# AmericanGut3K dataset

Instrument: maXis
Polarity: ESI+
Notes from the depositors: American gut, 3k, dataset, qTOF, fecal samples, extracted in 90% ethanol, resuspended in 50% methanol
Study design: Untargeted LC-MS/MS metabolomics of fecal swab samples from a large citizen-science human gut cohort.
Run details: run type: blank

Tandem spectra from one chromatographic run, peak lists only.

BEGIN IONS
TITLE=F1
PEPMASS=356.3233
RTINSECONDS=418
101.0405 20
113.0377 23
113.0789 27
117.0755 35
129.0759 34
131.0877 22
147.0842 27
150.0845 24
245.2337 31
253.1443 23
277.2559 22
300.8634 20
306.1973 34
313.2931 27
331.2488 23
331.3090 100
332.3020 22
332.3545 19
339.9547 29
354.3035 29
END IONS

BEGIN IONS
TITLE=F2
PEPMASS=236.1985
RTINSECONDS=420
93.0668 7
113.9633 5
115.9233 4
150.1222 5
156.1022 5
177.0526 5
201.1570 5
214.7815 11
216.8713 6
221.0509 5
236.1991 100
END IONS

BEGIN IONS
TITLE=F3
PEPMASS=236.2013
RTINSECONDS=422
85.0673 9
102.0503 5
112.1070 6
126.0908 7
133.1008 13
149.1287 8
190.1683 10
201.1672 5
217.2053 10
236.2026 100
END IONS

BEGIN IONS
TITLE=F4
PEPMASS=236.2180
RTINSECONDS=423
87.0446 44
133.1022 91
147.1174 44
148.1231 100
159.1049 35
160.0365 35
166.1671 53
198.0525 60
219.1208 67
230.0449 33
230.9356 40
END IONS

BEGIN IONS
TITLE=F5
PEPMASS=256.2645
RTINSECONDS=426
89.0807 6
130.0672 5
138.9066 6
165.1658 6
181.1580 5
195.1213 6
200.1076 8
239.1534 11
256.2661 100
END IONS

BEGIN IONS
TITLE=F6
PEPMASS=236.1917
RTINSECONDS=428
97.0625 48
107.0868 100
124.0893 48
133.0989 25
135.1118 57
139.1114 25
147.1186 41
148.1160 37
149.1336 56
150.1290 87
159.1170 33
201.1604 38
END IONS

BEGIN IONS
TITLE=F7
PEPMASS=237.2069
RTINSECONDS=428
123.0845 37
123.1185 43
133.0984 62
193.1693 45
210.9243 49
218.1962 31
234.0702 20
237.2087 100
END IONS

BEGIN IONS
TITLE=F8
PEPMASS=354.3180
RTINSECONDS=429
95.0152 14
99.0565 14
100.0770 8
105.0738 10
121.0704 8
131.0894 15
147.0831 8
164.9237 9
210.1627 12
285.8967 13
289.2304 7
297.1322 8
313.2951 36
322.1988 8
331.3031 100
332.2006 7
332.3099 22
333.6848 7
338.3522 26
349.3108 30
350.3163 8
354.3191 57
END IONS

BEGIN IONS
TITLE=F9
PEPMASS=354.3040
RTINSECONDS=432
75.0252 9
77.0036 14
95.0112 16
107.0522 9
117.0699 11
129.0352 9
131.0909 26
161.0919 11
204.1193 11
230.0984 9
230.1317 9
231.9973 9
240.2198 9
261.1707 9
279.2383 9
313.2887 21
321.3212 21
329.1938 9
331.3039 100
332.3060 31
338.3423 12
349.3071 21
END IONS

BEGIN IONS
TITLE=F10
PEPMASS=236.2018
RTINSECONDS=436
105.0749 10
131.0483 5
133.0986 6
148.1180 7
161.1294 6
204.1353 6
218.1982 9
219.1705 5
236.2023 100
END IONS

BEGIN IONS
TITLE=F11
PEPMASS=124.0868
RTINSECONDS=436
83.0591 10
124.0871 100
END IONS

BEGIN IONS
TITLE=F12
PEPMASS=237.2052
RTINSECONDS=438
79.0514 25
104.0403 26
133.0957 28
134.1058 31
136.1086 34
137.0947 26
147.1174 34
150.1304 59
201.9248 31
219.1060 31
237.2065 100
END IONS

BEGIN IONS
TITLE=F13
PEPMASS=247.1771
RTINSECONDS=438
124.0863 100
125.0912 12
148.0869 5
148.9465 6
165.1152 12
189.1209 8
212.1458 18
213.1416 8
233.1549 9
240.0431 9
END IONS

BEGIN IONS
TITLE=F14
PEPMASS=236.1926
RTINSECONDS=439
81.0675 58
85.1008 75
110.0973 44
133.1041 100
134.1095 48
141.1268 62
147.1172 40
159.1160 60
163.1221 50
166.1633 35
214.0018 65
218.1895 58
218.9014 46
219.1232 48
END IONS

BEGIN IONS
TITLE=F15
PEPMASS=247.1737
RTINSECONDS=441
107.0638 9
124.0876 100
125.0914 5
148.0874 5
204.1433 7
221.1533 6
END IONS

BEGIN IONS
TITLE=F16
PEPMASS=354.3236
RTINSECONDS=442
75.0259 15
85.0464 9
95.0139 11
99.0662 14
114.0585 8
117.0726 26
131.0874 26
149.1356 8
162.9984 9
181.1423 8
196.0298 8
275.1450 7
293.1409 8
296.2837 8
301.8900 8
313.2970 31
319.1055 9
330.2838 7
331.0717 9
331.3075 100
332.3071 50
349.3053 12
END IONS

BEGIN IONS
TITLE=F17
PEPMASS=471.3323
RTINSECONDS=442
133.1041 8
217.0193 7
233.0826 10
254.8877 7
291.9691 5
317.2630 6
337.9615 5
350.1077 6
375.0979 5
411.2248 7
451.3388 5
469.1968 5
471.3322 100
END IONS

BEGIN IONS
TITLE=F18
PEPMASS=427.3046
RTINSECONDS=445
125.1332 7
132.0548 6
159.1044 10
177.0475 5
220.9344 5
258.1112 8
312.8604 8
340.0238 5
380.3294 7
384.2443 5
401.2639 8
422.9136 6
425.3528 4
427.2994 100
END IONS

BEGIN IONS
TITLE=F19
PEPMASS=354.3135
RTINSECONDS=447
75.0245 22
77.0040 24
95.0155 12
97.0986 7
105.0371 7
117.0688 10
131.0889 41
135.0831 10
139.1492 7
158.9670 8
184.8909 8
196.2218 9
241.0820 7
246.0790 8
292.1974 8
313.2846 23
331.3025 100
332.3111 27
337.2952 6
349.3115 18
352.3365 13
354.3141 41
END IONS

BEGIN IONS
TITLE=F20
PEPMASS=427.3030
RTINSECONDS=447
197.0768 11
223.1779 8
289.0248 4
326.9750 8
359.1863 7
393.2071 7
408.1728 8
425.1248 6
425.2958 8
427.3047 100
END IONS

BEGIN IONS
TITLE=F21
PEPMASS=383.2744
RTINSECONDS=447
143.0077 10
239.9811 6
251.8594 12
279.2277 7
299.0205 11
307.0678 9
353.9210 9
359.3389 10
363.1642 12
367.3358 10
381.2902 22
381.3320 23
383.2750 100
END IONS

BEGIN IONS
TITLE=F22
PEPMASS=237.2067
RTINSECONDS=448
119.0825 45
133.1026 22
147.1243 50
149.9624 31
150.1299 19
159.1112 20
177.1505 20
179.0711 19
192.1015 19
219.1727 28
228.9333 27
237.2081 100
END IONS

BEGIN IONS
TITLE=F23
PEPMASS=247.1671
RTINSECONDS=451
112.9919 5
116.1141 6
124.0868 100
134.9814 5
148.0847 10
156.0948 7
184.8894 4
206.1411 20
208.1281 8
221.1481 8
233.0891 6
247.1693 51
END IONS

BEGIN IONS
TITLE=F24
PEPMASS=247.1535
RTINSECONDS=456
83.0574 6
124.0868 100
125.0903 6
189.1190 5
215.8467 6
221.1768 7
231.2057 8
235.0700 6
END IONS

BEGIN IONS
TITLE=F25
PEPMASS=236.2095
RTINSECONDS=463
123.0972 48
124.0873 44
131.0533 79
133.0991 100
147.1154 34
148.1214 52
149.1342 54
150.1297 26
190.9812 39
219.1669 62
END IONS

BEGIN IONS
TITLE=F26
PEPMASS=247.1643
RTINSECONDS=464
105.0722 5
116.9701 7
124.0591 5
124.0866 100
125.0903 14
148.0818 10
149.0866 5
190.1180 15
212.1452 11
221.1488 9
247.1628 11
END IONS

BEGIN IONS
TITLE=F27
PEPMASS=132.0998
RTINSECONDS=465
86.0966 100
87.4970 5
90.9036 7
132.1012 61
END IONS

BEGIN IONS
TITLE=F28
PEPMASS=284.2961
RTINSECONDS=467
98.0716 6
111.0817 4
124.1104 5
149.1239 4
154.0835 6
181.1585 3
187.0806 5
190.8627 4
210.1402 3
215.1845 3
217.0813 4
225.0462 6
231.8853 6
261.1927 3
266.1907 4
284.2968 100
END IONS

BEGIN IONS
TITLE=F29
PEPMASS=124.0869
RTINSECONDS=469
123.0827 6
123.9684 7
124.0860 100
124.1122 9
END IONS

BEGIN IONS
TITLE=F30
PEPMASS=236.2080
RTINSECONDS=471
86.0606 45
116.0618 33
133.1021 100
134.1095 30
138.1224 37
139.1212 39
149.1231 20
151.1281 38
152.1034 37
178.1212 23
187.9952 32
207.1626 33
218.1927 28
219.1984 37
221.1519 40
END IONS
